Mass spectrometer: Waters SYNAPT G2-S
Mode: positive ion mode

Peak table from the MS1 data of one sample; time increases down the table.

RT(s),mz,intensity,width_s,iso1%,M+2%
564,561.267,2.0e2,4,-,-
565,500.290,1.7e2,4,-,-
565,129.102,1.6e2,4,-,-
565,156.077,1.6e2,3,-,-
565,205.161,3.0e2,2,-,-
565,477.261,1.6e2,6,-,-
565,325.210,1.6e2,5,-,-
565,256.963,1.5e2,1,-,-
566,175.626,2.4e2,2,-,-
566,464.272,2.8e2,5,-,-
566,518.291,1.8e2,2,-,-
566,139.123,2.6e2,1,-,-
567,157.974,1.9e2,1,-,-
567,394.294,1.7e2,2,-,-
567,535.336,2.6e2,2,-,-
567,279.092,1.5e2,4,-,-
568,539.288,2.4e2,1,-,-
568,150.112,2.0e2,1,-,-
568,158.012,2.8e2,1,-,-
568,240.231,3.0e2,1,-,-
568,535.328,2.8e2,2,-,-
569,540.281,1.6e2,4,-,-
569,129.102,1.5e2,3,-,-
571,244.642,1.9e2,5,-,-
571,171.149,3.0e2,9,-,-
571,313.237,2.6e2,5,-,-
571,291.134,1.8e2,4,-,-
571,558.317,1.4e2,3,-,-
571,150.114,1.3e2,1,-,-
571,158.012,3.0e2,3,-,-
571,59.061,1.6e2,7,-,-
571,447.274,1.5e2,4,-,-
572,337.254,2.2e2,3,-,-
572,448.258,1.8e2,3,-,-
572,513.308,1.4e2,6,-,-
572,331.215,2.8e2,1,-,-
572,325.212,1.8e2,4,-,-
572,125.107,1.4e2,5,-,-
572,539.289,1.5e2,1,-,-
572,535.320,3.1e2,2,-,-
572,240.234,2.7e2,1,-,-
573,194.117,1.5e2,3,-,-
573,492.280,1.5e2,2,-,-
574,124.025,1.7e2,1,-,-
574,157.975,1.6e2,1,-,-
574,301.284,1.8e2,2,-,-
574,518.303,2.6e2,1,-,-
575,560.266,2.5e2,1,-,-
575,192.158,1.4e2,2,-,-
575,421.238,1.4e2,2,-,-
576,279.092,2.0e2,5,-,-
576,518.295,1.9e2,2,-,-
576,464.261,1.9e2,2,-,-
576,59.061,1.5e2,2,-,-
576,359.164,1.3e2,3,-,-
576,308.711,2.0e2,1,-,-
576,156.076,1.8e2,2,-,-
576,558.318,1.7e2,3,-,-
577,199.180,1.5e2,5,-,-
577,463.244,1.3e2,2,-,-
578,554.248,2.7e2,3,-,-
578,515.317,1.4e2,2,-,-
578,240.231,2.6e2,2,-,-
578,464.272,1.5e2,2,-,-
578,477.262,1.8e2,1,-,-
578,394.298,1.5e2,4,-,-
578,192.161,1.4e2,2,-,-
578,492.282,2.1e2,1,-,-
578,394.292,1.6e2,6,-,-
579,448.255,2.3e2,6,-,-
579,129.103,2.5e2,1,-,-
579,194.117,1.3e2,3,-,-
579,337.251,2.5e2,2,-,-
579,167.154,2.1e2,7,-,-
580,535.329,3.0e2,1,-,-
580,499.287,2.2e2,2,-,-
580,492.277,2.3e2,1,-,-
581,372.329,2.4e2,1,-,-
581,291.137,3.0e2,3,-,-
581,447.256,2.9e2,1,-,-
582,463.247,1.7e2,4,-,-
582,513.309,2.2e2,3,-,-
582,539.282,2.3e2,3,-,-
582,448.253,2.0e2,1,-,-
582,375.320,2.2e2,3,-,-
585,256.965,1.6e2,4,-,-
585,492.278,1.9e2,4,-,-
585,199.180,2.2e2,1,-,-
585,244.642,1.9e2,2,-,-
586,499.292,2.5e2,1,-,-
586,171.113,1.4e2,2,-,-
586,325.211,2.1e2,2,-,-
587,125.107,1.8e2,2,-,-
587,230.247,1.4e2,7,-,-
587,104.070,1.5e2,2,-,-
587,517.305,2.8e2,2,-,-
587,539.281,2.0e2,1,-,-
587,331.712,1.6e2,1,-,-
587,375.322,1.3e2,1,-,-
588,499.288,2.5e2,1,-,-
588,279.093,2.7e2,4,-,-
589,139.123,2.4e2,5,-,-
589,167.154,2.8e2,3,-,-
589,313.236,1.7e2,2,-,-
590,240.233,1.8e2,2,-,-
590,125.107,1.4e2,2,-,-
591,256.964,2.9e2,4,-,-
591,446.266,2.9e2,2,-,-
591,171.150,2.6e2,1,-,-
591,139.123,2.1e2,2,-,-
591,448.255,2.3e2,4,-,-
591,535.320,1.6e2,4,-,-
591,301.286,1.7e2,4,-,-
592,499.292,2.4e2,2,-,-
592,473.264,1.7e2,4,-,-
592,85.029,1.4e2,2,-,-
592,313.236,2.6e2,1,-,-
592,554.250,2.0e2,1,-,-
592,394.293,1.6e2,3,-,-
592,446.274,1.4e2,1,-,-
592,535.329,1.5e2,2,-,-
593,150.112,2.4e2,5,-,-
593,205.161,1.5e2,2,-,-
593,240.230,1.4e2,2,-,-
594,517.302,2.9e2,4,-,-
594,104.069,1.4e2,2,-,-
594,343.221,2.2e2,1,-,-
594,194.118,2.2e2,1,-,-
594,337.251,1.9e2,1,-,-
594,394.293,1.4e2,1,-,-
594,372.331,2.1e2,4,-,-
595,447.269,2.5e2,4,-,-
595,446.264,3.0e2,1,-,-
595,514.295,1.4e2,2,-,-
595,448.250,2.0e2,1,-,-
595,171.149,2.5e2,5,-,-
595,147.012,1.8e2,3,-,-
595,325.212,1.4e2,5,-,-
595,175.625,1.6e2,1,-,-
596,446.268,2.7e2,3,-,-
596,464.266,2.3e2,3,-,-
596,240.233,1.7e2,3,-,-
596,256.964,1.6e2,3,-,-
596,448.257,2.5e2,2,-,-
596,558.320,1.4e2,4,-,-
597,489.261,1.3e2,3,-,-
598,256.961,2.0e2,1,-,-
598,560.258,1.5e2,1,-,-
599,538.281,1.7e2,4,-,-
599,180.979,1.5e2,2,-,-
599,175.626,2.2e2,2,-,-
599,331.215,1.6e2,4,-,-
600,171.149,2.1e2,1,-,-
600,111.092,2.5e2,1,-,-
600,480.279,2.7e2,3,36,-
600,463.271,1.8e2,3,-,-
601,256.965,1.7e2,5,-,-
601,534.326,2.2e2,2,44,-
601,313.237,2.1e2,5,-,-
601,279.097,1.6e2,1,-,-
602,492.278,1.8e2,2,-,-
602,499.291,1.4e2,1,-,-
602,59.061,1.4e2,2,-,-
602,150.113,1.9e2,1,-,-
604,279.093,2.0e2,2,-,-
604,447.244,1.9e2,1,-,-
604,291.134,2.9e2,3,-,-
604,205.163,1.7e2,1,-,-
604,171.112,1.7e2,2,-,-
605,291.139,2.5e2,1,-,-
605,167.154,2.2e2,3,-,-
605,498.287,2.9e2,2,-,-
605,331.213,2.7e2,3,-,-
606,480.275,1.7e2,3,-,-
607,492.280,1.4e2,4,-,-
607,533.331,2.7e2,1,-,-
607,513.311,1.8e2,1,-,-
608,156.076,1.3e2,4,-,-
609,492.277,1.6e2,2,-,-
611,150.112,1.8e2,2,-,-
611,171.149,2.8e2,4,-,-
611,446.262,2.0e2,4,-,-
611,462.261,2.6e2,1,-,-
612,325.212,1.6e2,5,-,-
612,99.978,1.6e2,1,-,-
612,516.298,1.9e2,7,-,-
612,256.965,2.3e2,4,-,-
612,313.239,2.2e2,2,-,-
612,473.266,1.9e2,2,-,-
612,462.269,2.1e2,6,49,-
612,448.256,1.6e2,2,-,-
613,167.155,2.3e2,1,-,-
614,477.262,1.7e2,1,-,-
614,447.241,1.7e2,1,-,-
614,446.267,2.9e2,1,-,-
614,59.061,1.7e2,2,-,-
615,313.234,1.4e2,1,-,-
615,480.281,1.4e2,2,-,-
615,462.263,1.5e2,2,-,-
615,150.113,1.6e2,2,-,-
615,229.051,1.4e2,3,-,-
616,513.309,1.6e2,3,-,-
616,533.325,1.6e2,2,-,-
617,139.123,2.3e2,12,-,-
617,171.149,2.2e2,1,-,-
617,447.269,1.5e2,3,-,-
617,194.115,1.9e2,2,-,-
617,198.160,1.5e2,1,-,-
618,342.721,1.3e2,2,-,-
618,199.181,1.6e2,4,-,-
618,448.251,1.4e2,4,-,-
618,325.213,1.5e2,4,-,-
619,129.103,2.1e2,2,-,-
619,415.211,2.1e2,1,-,-
619,150.112,1.6e2,4,-,-
619,194.118,1.7e2,3,-,-
620,256.965,2.1e2,2,-,-
620,313.237,2.0e2,1,-,-
620,240.231,2.3e2,1,-,-
620,175.625,1.7e2,2,-,-
620,516.300,1.5e2,3,-,-
621,157.975,1.8e2,2,-,-
621,331.217,2.0e2,4,-,-
621,448.254,1.7e2,2,-,-
622,394.291,1.5e2,1,-,-
622,301.284,1.6e2,3,-,-
622,331.212,1.7e2,4,-,-
622,462.266,2.1e2,4,-,-
622,477.263,1.3e2,4,-,-
624,492.281,2.1e2,4,-,-
625,230.248,1.4e2,4,-,-
626,513.308,1.6e2,2,-,-
626,205.162,1.4e2,1,-,-
626,291.140,2.2e2,2,-,-
626,301.283,1.6e2,1,-,-
626,125.108,1.5e2,1,-,-
628,129.103,2.5e2,1,-,-
628,256.966,1.8e2,2,-,-
628,279.093,2.5e2,1,-,-
629,157.973,1.8e2,2,-,-
630,473.264,2.3e2,4,-,-
630,492.283,1.7e2,1,-,-
631,156.076,1.7e2,1,-,-
631,59.061,1.6e2,2,-,-
631,256.965,1.5e2,7,-,-
631,473.267,1.3e2,2,-,-
632,448.250,1.5e2,2,-,-
632,171.148,2.4e2,2,-,-
632,301.284,2.1e2,2,-,-
632,331.213,2.1e2,2,-,-
633,342.721,1.4e2,2,-,-
633,157.974,1.5e2,3,-,-
633,313.237,2.5e2,11,-,-
633,187.127,1.9e2,1,-,-
634,147.012,1.5e2,2,-,-
634,150.112,2.1e2,1,-,-
634,139.123,2.1e2,3,-,-
635,513.309,1.4e2,2,-,-
635,194.117,2.6e2,1,-,-
635,473.269,2.1e2,2,-,-
635,85.029,1.4e2,3,-,-
635,446.268,2.4e2,3,-,-
637,331.213,2.8e2,3,-,-
637,325.213,2.0e2,3,-,-
637,473.262,3.0e2,1,-,-
637,167.155,2.4e2,3,-,-
638,448.254,2.9e2,5,-,-
638,124.025,1.3e2,5,-,-
638,240.231,2.4e2,1,-,-
638,477.262,1.5e2,2,-,-
638,492.282,1.4e2,2,-,-
638,157.974,1.6e2,2,-,-
639,313.239,1.5e2,1,-,-
640,85.030,1.7e2,2,-,-
640,503.283,1.4e2,1,-,-
640,171.113,1.5e2,2,-,-
640,129.103,2.3e2,1,-,-
640,446.269,3.1e2,3,-,-
640,447.270,1.6e2,1,-,-
641,313.236,1.6e2,2,-,-
641,492.283,1.6e2,1,-,-
641,125.108,1.8e2,1,-,-
642,199.180,2.1e2,1,-,-
642,492.277,1.8e2,2,-,-
642,473.263,2.0e2,2,-,-
643,342.722,1.4e2,2,-,-
643,129.102,2.8e2,2,-,-
643,274.181,1.6e2,1,-,-
643,375.319,1.4e2,1,-,-
643,229.050,1.6e2,4,-,-
644,394.292,1.8e2,3,-,-
644,331.214,2.9e2,2,-,-
644,313.237,1.9e2,2,-,-
644,477.262,1.6e2,1,-,-
645,171.148,2.2e2,4,-,-
645,325.210,1.5e2,7,-,-
645,147.011,1.7e2,2,-,-
646,256.965,2.1e2,2,-,-
646,150.112,1.5e2,3,-,-
646,513.309,1.6e2,1,-,-
647,171.150,2.6e2,2,-,-
647,157.974,1.5e2,2,-,-
647,446.264,2.2e2,2,-,-
647,125.107,2.0e2,6,-,-
649,171.112,1.6e2,4,-,-
649,194.118,1.4e2,4,-,-
650,291.141,2.0e2,3,-,-
650,167.154,1.9e2,4,-,-
651,448.253,2.7e2,4,-,-
651,240.231,1.6e2,3,-,-
651,153.138,1.4e2,1,-,-
651,365.209,1.3e2,1,-,-
651,473.268,1.4e2,2,-,-
652,446.267,2.6e2,1,-,-
652,313.236,2.6e2,1,-,-
652,492.281,2.2e2,2,-,-
652,129.103,2.0e2,4,-,-
653,240.234,1.6e2,2,-,-
653,170.129,2.8e2,1,-,-
653,365.231,1.3e2,1,-,-
653,149.024,1.6e2,3,-,-
653,124.025,1.4e2,3,-,-
654,256.966,1.4e2,2,-,-
654,150.113,2.2e2,2,-,-
654,477.259,1.5e2,3,-,-
654,447.270,1.6e2,4,-,-
654,125.108,1.5e2,2,-,-
655,167.154,2.4e2,4,-,-
655,343.294,1.4e2,3,-,-
655,171.112,1.9e2,1,-,-
656,171.113,2.4e2,1,-,-
656,59.061,2.4e2,3,-,-
656,313.237,1.6e2,3,-,-
657,129.102,2.6e2,2,-,-
657,301.283,1.8e2,2,-,-
657,291.139,2.9e2,3,-,-
657,394.291,1.6e2,3,-,-
658,139.123,2.9e2,1,-,-
658,240.232,2.0e2,2,-,-
658,175.625,1.4e2,3,-,-
658,167.155,3.1e2,1,-,-
659,313.238,2.2e2,2,-,-
659,274.180,1.4e2,2,-,-
659,448.255,1.9e2,3,-,-
659,124.024,1.4e2,1,-,-
659,187.127,2.3e2,2,-,-
659,194.117,1.8e2,2,-,-
659,256.966,1.6e2,2,-,-
660,279.093,1.6e2,5,-,-
660,156.079,1.5e2,2,-,-
660,394.290,1.4e2,1,-,-
660,492.284,1.9e2,2,-,-
660,171.149,2.8e2,1,-,-
660,139.123,2.6e2,1,-,-
660,473.263,1.9e2,9,-,-
660,415.209,1.5e2,2,-,-
660,157.975,1.4e2,2,-,-
661,175.625,2.0e2,4,-,-
661,446.266,3.1e2,2,-,-
661,492.278,1.9e2,4,-,-
661,59.061,1.8e2,1,-,-
661,147.010,1.4e2,2,-,-
664,313.234,2.6e2,3,-,-
664,167.155,2.5e2,5,-,-
664,240.232,2.1e2,2,-,-
664,157.974,1.4e2,3,-,-
665,199.180,1.5e2,1,-,-
665,446.271,2.8e2,5,-,-
665,125.108,1.8e2,1,-,-
665,150.113,1.6e2,2,-,-
665,301.285,2.1e2,1,-,-
665,473.264,1.7e2,2,-,-
665,331.213,1.9e2,6,-,-
665,85.028,1.4e2,2,-,-
665,492.283,1.5e2,3,-,-
666,301.287,1.6e2,1,-,-
667,394.292,1.6e2,2,-,-
667,514.291,1.7e2,1,-,-
667,199.181,2.5e2,2,-,-
667,279.095,1.4e2,2,-,-
667,187.127,1.3e2,8,-,-
668,167.157,1.5e2,1,-,-
669,256.964,2.3e2,1,-,-
669,59.061,1.7e2,1,-,-
670,175.626,2.1e2,5,-,-
670,171.151,1.9e2,2,-,-
670,313.238,2.5e2,3,-,-
671,279.092,3.1e2,1,-,-
671,125.107,1.4e2,6,-,-
671,492.278,1.4e2,2,-,-
671,301.283,2.0e2,3,-,-
671,150.112,1.7e2,1,-,-
672,157.975,1.5e2,6,-,-
672,229.049,1.9e2,1,-,-
672,149.023,1.7e2,1,-,-
672,167.153,2.8e2,1,-,-
672,473.262,2.2e2,3,-,-
673,331.215,2.5e2,1,-,-
673,129.103,2.3e2,1,-,-
673,139.123,2.7e2,3,-,-
